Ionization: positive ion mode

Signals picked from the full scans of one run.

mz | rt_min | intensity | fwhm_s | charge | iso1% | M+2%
149.068 | 2.55 | 4.6e1 | 4 | - | - | -
338.118 | 2.60 | 5.4e1 | 6 | - | - | -
368.116 | 2.62 | 5.2e1 | 3 | - | - | -
195.128 | 2.66 | 5.2e1 | 3 | - | - | -
281.159 | 2.69 | 6.5e1 | 3 | - | - | -
219.142 | 2.73 | 1.4e2 | 3 | - | - | -
158.969 | 2.77 | 5.4e1 | 17 | - | - | -
219.057 | 2.78 | 7.7e1 | 3 | - | - | -
404.163 | 2.78 | 7.2e1 | 2 | - | - | -
308.105 | 2.78 | 5.2e1 | 3 | - | - | -
219.062 | 2.86 | 8.5e1 | 3 | - | - | -
203.149 | 2.87 | 7.2e1 | 4 | - | - | -
158.966 | 2.89 | 5.3e1 | 9 | - | - | -
474.188 | 2.93 | 3.0e2 | 5 | - | - | -
113.968 | 2.93 | 6.6e1 | 7 | - | - | -
141.965 | 2.96 | 9.1e1 | 25 | - | - | -
158.969 | 2.98 | 5.9e1 | 22 | - | - | -
261.139 | 3.04 | 5.3e1 | 4 | - | - | -
501.134 | 3.06 | 1.3e2 | 2 | - | - | -
113.970 | 3.09 | 6.2e1 | 91 | - | - | -
231.179 | 3.09 | 5.6e1 | 2 | - | - | -
448.204 | 3.15 | 3.4e2 | 3 | 1 | 29 | -
205.104 | 3.20 | 3.1e2 | 3 | - | - | -
189.080 | 3.20 | 1.3e2 | 3 | - | - | -
307.177 | 3.23 | 7.5e1 | 3 | - | - | -
561.255 | 3.26 | 3.0e2 | 3 | 1 | 30 | 6
158.971 | 3.29 | 5.8e1 | 7 | - | - | -
283.183 | 3.33 | 1.2e2 | 3 | - | - | -
305.172 | 3.35 | 5.2e1 | 4 | - | - | -
158.968 | 3.48 | 5.8e1 | 34 | - | - | -
438.202 | 3.57 | 1.8e2 | 3 | - | - | -
436.185 | 3.57 | 5.2e1 | 4 | - | - | -
581.160 | 3.60 | 2.2e3 | 3 | 1 | 28 | 8
327.210 | 3.60 | 7.4e1 | 3 | - | - | -
436.193 | 3.61 | 6.5e1 | 2 | - | - | -
693.093 | 3.61 | 6.5e1 | 4 | - | - | -
438.203 | 3.64 | 1.5e2 | 3 | - | - | -
177.062 | 3.65 | 8.8e1 | 4 | - | - | -
408.194 | 3.77 | 9.1e1 | 2 | - | - | -
595.177 | 3.78 | 8.8e1 | 3 | - | - | -
